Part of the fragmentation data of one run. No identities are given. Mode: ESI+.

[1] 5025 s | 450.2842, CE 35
207.0686 | 115; 209.2650 | 163; 234.9557 | 204; 253.1205 | 142; 279.2119 | 226; 293.1445 | 218; 307.1562 | 113; 337.2325 | 155; 347.1738 | 196; 376.2898 | 263; 386.9176 | 117; 391.3576 | 657; 393.3515 | 243; 405.1682 | 130; 409.4044 | 163; 415.3128 | 337; 433.3347 | 999; 434.3045 | 496

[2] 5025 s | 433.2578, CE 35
131.0518 | 110; 137.0634 | 142; 147.0988 | 145; 184.8937 | 80; 195.0778 | 95; 234.0944 | 234; 251.1474 | 590; 252.1718 | 842; 268.9715 | 265; 270.0978 | 459; 271.2079 | 174; 272.0959 | 516; 307.2643 | 109; 398.4734 | 105; 403.1714 | 118; 407.0794 | 124; 415.4276 | 218; 416.3554 | 999

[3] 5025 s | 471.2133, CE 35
136.9321 | 49; 177.0388 | 78; 217.8461 | 97; 251.2875 | 64; 255.1591 | 54; 295.1453 | 40; 307.2649 | 999; 324.9673 | 109; 330.6807 | 59; 339.2326 | 88; 379.3759 | 41; 383.2673 | 145; 413.3134 | 58; 425.1646 | 88; 427.3709 | 44; 430.1306 | 410; 453.1749 | 96

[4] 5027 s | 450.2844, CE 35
223.0832 | 69; 251.2577 | 90; 270.0646 | 51; 293.1056 | 86; 301.2609 | 73; 307.1411 | 50; 337.2582 | 115; 361.4139 | 51; 363.0121 | 100; 377.1099 | 162; 389.2880 | 52; 391.3415 | 389; 393.2770 | 128; 403.2274 | 59; 405.4644 | 135; 407.2035 | 277; 433.1530 | 999; 434.0945 | 743

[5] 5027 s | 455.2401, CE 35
291.2141 | 999; 313.2328 | 128; 314.2743 | 174; 436.1389 | 202; 437.1440 | 234

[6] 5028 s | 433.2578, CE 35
146.8940 | 91; 165.0023 | 42; 215.1066 | 245; 233.1672 | 300; 251.2177 | 999; 269.0550 | 344; 271.0514 | 223; 415.0650 | 359

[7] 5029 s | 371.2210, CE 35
120.8721 | 104; 175.1601 | 79; 203.1851 | 91; 204.2133 | 91; 221.1176 | 89; 222.2108 | 91; 230.2376 | 82; 235.1339 | 120; 249.1591 | 108; 273.0545 | 274; 299.0986 | 98; 317.3037 | 75; 327.2219 | 98; 337.1850 | 111; 346.3597 | 111; 354.0893 | 316; 355.1983 | 999; 356.2119 | 114

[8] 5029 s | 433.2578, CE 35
153.0244 | 58; 165.0994 | 56; 214.9921 | 105; 233.2237 | 208; 234.0721 | 258; 251.1315 | 586; 252.2239 | 999; 256.9281 | 77; 269.0578 | 180; 270.1193 | 344; 271.2278 | 277; 272.1375 | 387; 346.7665 | 62; 398.1820 | 59; 402.3207 | 77; 415.6844 | 252; 416.3881 | 473; 417.2087 | 199

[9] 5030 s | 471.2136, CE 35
218.0888 | 84; 264.1041 | 45; 307.1785 | 999; 339.1617 | 70; 373.3132 | 60; 387.0093 | 61; 411.3537 | 103; 425.2876 | 112; 427.3222 | 46; 430.0968 | 247; 435.1866 | 52; 440.4948 | 47; 447.8163 | 64; 452.7092 | 181; 453.5130 | 204

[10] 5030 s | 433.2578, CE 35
147.0428 | 79; 215.1997 | 231; 233.1638 | 269; 251.1934 | 999; 269.1628 | 321; 271.1082 | 282; 414.3878 | 73; 415.2940 | 266

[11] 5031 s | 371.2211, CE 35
151.1518 | 132; 164.9739 | 618; 177.1127 | 99; 203.1519 | 103; 221.0422 | 137; 231.1655 | 222; 245.1654 | 131; 257.2175 | 76; 281.3157 | 74; 294.3302 | 110; 297.1333 | 418; 311.3016 | 101; 325.3228 | 90; 335.2171 | 166; 343.2346 | 89; 353.3911 | 999; 355.2133 | 137; 362.3019 | 163

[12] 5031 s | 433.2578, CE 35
137.0606 | 70; 168.9382 | 103; 215.1413 | 94; 216.0882 | 190; 233.0676 | 195; 234.0809 | 272; 251.1158 | 563; 252.1261 | 999; 269.0520 | 151; 270.1173 | 515; 271.1400 | 231; 272.2039 | 368; 348.4188 | 81; 351.2120 | 93; 372.3989 | 68; 398.8059 | 96; 416.0826 | 786; 417.0155 | 73

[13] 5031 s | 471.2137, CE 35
218.0020 | 90; 239.1298 | 48; 307.1596 | 999; 331.3626 | 42; 413.3878 | 44; 425.1560 | 45; 429.3629 | 49; 430.1488 | 169; 435.3296 | 40; 438.9616 | 87; 452.2885 | 70; 453.2905 | 159

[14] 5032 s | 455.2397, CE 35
291.1653 | 999; 313.2576 | 179; 314.3494 | 56; 436.1935 | 266; 437.2836 | 95

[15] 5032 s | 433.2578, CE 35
147.0042 | 67; 155.1074 | 50; 215.1677 | 240; 233.2248 | 218; 251.1246 | 999; 268.9471 | 324; 271.1369 | 200; 415.0521 | 246

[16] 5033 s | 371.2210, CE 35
151.0868 | 168; 165.0304 | 436; 174.9732 | 72; 207.1691 | 49; 219.1467 | 61; 220.9452 | 104; 231.1247 | 150; 255.1349 | 77; 257.2670 | 48; 269.2133 | 47; 271.2949 | 73; 297.2414 | 325; 310.9927 | 102; 325.2987 | 155; 335.1519 | 92; 352.4367 | 190; 353.2384 | 999; 355.0985 | 97

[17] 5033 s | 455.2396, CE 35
291.1708 | 999; 313.2080 | 87; 314.3650 | 76; 436.2190 | 143; 437.2733 | 140

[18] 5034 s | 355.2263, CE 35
149.0464 | 899; 190.9890 | 69; 205.0236 | 48; 225.1950 | 40; 257.1402 | 429; 267.0263 | 54; 281.3400 | 49; 299.1767 | 74; 312.6932 | 41; 313.3121 | 125; 314.1974 | 121; 327.2816 | 65; 331.0161 | 58; 332.2007 | 66; 337.2594 | 999

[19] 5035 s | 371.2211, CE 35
151.0288 | 131; 165.1185 | 316; 208.7663 | 61; 231.1243 | 251; 233.2469 | 113; 239.0764 | 58; 245.0749 | 61; 247.1499 | 108; 257.1978 | 80; 277.1548 | 101; 297.1903 | 324; 311.2531 | 74; 315.2627 | 88; 325.1624 | 122; 335.2043 | 71; 353.3706 | 999; 355.2802 | 78; 362.3805 | 149

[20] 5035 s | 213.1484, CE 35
181.0302 | 999

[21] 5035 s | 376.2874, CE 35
124.9719 | 225; 133.1084 | 474; 171.0114 | 177; 197.1627 | 191; 209.0941 | 153; 226.0093 | 146; 285.0606 | 263; 312.3069 | 125; 312.9918 | 129; 316.1959 | 179; 322.9437 | 164; 334.3167 | 206; 335.2536 | 158; 340.7650 | 999; 341.3997 | 202; 345.0209 | 153; 358.1806 | 963; 359.1165 | 423

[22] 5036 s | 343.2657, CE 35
307.3222 | 90; 325.2423 | 999

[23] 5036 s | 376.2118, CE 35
133.1403 | 999; 162.9666 | 215; 165.9502 | 284; 170.1337 | 249; 179.0978 | 198; 181.1437 | 225; 188.8217 | 129; 202.9876 | 155; 232.0604 | 253; 245.2495 | 251; 255.3019 | 897; 267.0788 | 165; 288.1888 | 155; 327.1649 | 215; 330.1287 | 386; 340.7277 | 836; 348.6878 | 147; 359.3585 | 135

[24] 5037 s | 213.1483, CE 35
181.0375 | 999

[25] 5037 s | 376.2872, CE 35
133.0427 | 588; 166.0773 | 124; 169.1046 | 167; 185.8075 | 141; 252.8334 | 148; 273.1751 | 135; 295.2966 | 625; 298.7651 | 418; 319.2950 | 204; 325.2051 | 155; 327.3583 | 144; 340.2253 | 338; 341.2543 | 536; 345.2201 | 160; 356.2043 | 163; 358.1497 | 999; 359.2293 | 467; 367.0908 | 317

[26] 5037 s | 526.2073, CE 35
195.0898 | 792; 222.1459 | 215; 227.2551 | 124; 295.9099 | 136; 340.1393 | 174; 393.1837 | 123; 394.2094 | 154; 416.2221 | 159; 435.3248 | 124; 445.0838 | 129; 449.0588 | 233; 452.3599 | 167; 468.4669 | 184; 480.3002 | 858; 493.6584 | 178; 494.8818 | 228; 507.5475 | 999; 509.2181 | 467

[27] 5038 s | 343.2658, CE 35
221.0208 | 46; 307.2036 | 84; 324.3349 | 73; 325.2550 | 999

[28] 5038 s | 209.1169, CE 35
168.0011 | 444; 177.0200 | 92; 181.0609 | 183; 194.0337 | 999

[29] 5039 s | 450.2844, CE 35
251.2358 | 120; 269.0539 | 121; 432.3884 | 265; 433.0167 | 999

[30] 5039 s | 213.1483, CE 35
181.0247 | 999

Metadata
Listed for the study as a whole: Petroselinum crispum, blank sample
Acquired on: LTQ-FT (Thermo Fisher Scientific)
Sample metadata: cultivar: Paramount; treatment: greenhouse grown; organism: Petroselinum crispum; tissue: shoot
Dataset: LC-MS analysis of parsley
Accession: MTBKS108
